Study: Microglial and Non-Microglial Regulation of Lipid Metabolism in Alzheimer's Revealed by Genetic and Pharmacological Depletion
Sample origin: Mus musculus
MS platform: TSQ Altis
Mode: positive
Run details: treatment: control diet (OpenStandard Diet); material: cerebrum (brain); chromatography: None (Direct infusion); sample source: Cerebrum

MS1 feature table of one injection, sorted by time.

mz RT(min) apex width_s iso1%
861.1 5.97 2.2e5 20 -
934.7 5.97 2.2e5 15 -
954.4 5.97 2.1e5 14 -
917.2 5.97 2.1e5 9 -
968.7 5.97 2.1e5 50 -
990.3 5.97 2.0e5 12 -
929.5 5.97 1.9e5 14 -
639.7 5.97 1.8e5 23 -
910.5 5.99 3.1e5 10 -
977.7 5.99 2.7e5 25 -
936.2 5.99 2.1e5 16 -
983.6 5.99 2.0e5 11 -
889.2 5.99 1.9e5 8 -
659.6 6.00 1.5e6 3 -
981.1 6.00 2.1e5 18 -
986.1 6.00 1.8e5 42 -
612.5 6.01 4.0e5 6 -
828.1 6.01 3.3e5 6 -
965.5 6.01 2.7e5 22 82
964.7 6.01 2.7e5 18 -
667.0 6.01 2.0e5 19 -
876.6 6.03 4.2e5 13 -
687.9 6.03 3.3e5 6 -
967.6 6.03 2.5e5 30 -
973.9 6.03 1.8e5 14 -
895.4 6.04 2.9e5 4 -
921.6 6.04 2.7e5 55 74
909.4 6.05 4.0e5 5 -
988.7 6.05 2.2e5 20 -
685.9 6.05 2.1e5 7 -
995.3 6.05 1.9e5 13 -
947.7 6.07 2.5e5 38 -
664.0 6.07 2.5e5 12 -
984.7 6.07 2.2e5 12 -
924.8 6.07 2.1e5 23 -
957.0 6.07 2.0e5 30 -
945.5 6.07 2.0e5 9 -
855.7 6.08 9.8e5 3 34
748.9 6.08 4.3e5 49 -
729.1 6.08 3.1e5 6 -
635.3 6.08 2.3e5 14 -
985.6 6.08 2.3e5 25 -
825.2 6.08 2.2e5 5 -
699.2 6.08 2.1e5 9 -
922.0 6.08 2.1e5 7 -
959.3 6.08 1.8e5 6 -
927.7 6.09 3.6e5 12 -
898.1 6.09 2.9e5 8 -
998.7 6.09 2.6e5 26 86
851.7 6.11 6.8e5 6 -
901.2 6.11 2.0e5 16 -
938.1 6.12 3.3e5 11 -
667.4 6.13 3.5e5 9 -
713.9 6.13 2.5e5 10 -
887.3 6.13 2.3e5 6 -
938.8 6.13 2.3e5 22 -
932.7 6.13 2.2e5 352 -
991.0 6.15 3.6e5 8 -
907.6 6.15 2.4e5 47 -
906.1 6.16 2.3e5 11 -
935.3 6.16 1.9e5 15 -
876.4 6.16 1.8e5 18 -
823.6 6.17 6.5e5 11 -
824.6 6.17 5.7e5 15 -
628.5 6.17 4.6e5 9 -
920.7 6.17 2.9e5 30 -
928.1 6.17 2.6e5 12 90
960.3 6.17 2.2e5 18 -
936.0 6.17 1.9e5 13 -
610.0 6.17 1.9e5 10 -
909.0 6.17 1.8e5 11 -
686.4 6.19 2.2e5 2 -
955.4 6.19 2.2e5 10 -
950.1 6.19 2.0e5 8 -
961.6 6.19 2.0e5 17 -
600.4 6.20 9.3e5 4 -
846.4 6.20 3.6e5 8 -
942.5 6.20 2.7e5 7 -
866.6 6.20 2.6e5 5 -
943.2 6.20 2.4e5 5 -
976.6 6.20 2.3e5 21 87
890.9 6.20 2.3e5 20 -
893.0 6.20 2.0e5 7 -
918.2 6.20 2.0e5 11 -
658.0 6.20 1.9e5 7 -
973.6 6.21 3.1e5 21 -
904.2 6.21 2.2e5 6 -
863.8 6.21 2.2e5 12 -
978.4 6.21 2.2e5 7 -
922.6 6.21 2.1e5 16 -
889.2 6.21 1.9e5 6 -
883.0 6.21 1.8e5 5 -
689.2 6.23 2.8e5 7 -
703.4 6.23 2.4e5 11 -
974.1 6.23 2.2e5 9 89
951.0 6.23 2.1e5 26 -
685.1 6.23 2.1e5 5 -
864.7 6.24 6.5e5 7 -
970.5 6.24 2.9e5 6 -
858.1 6.24 2.5e5 6 -
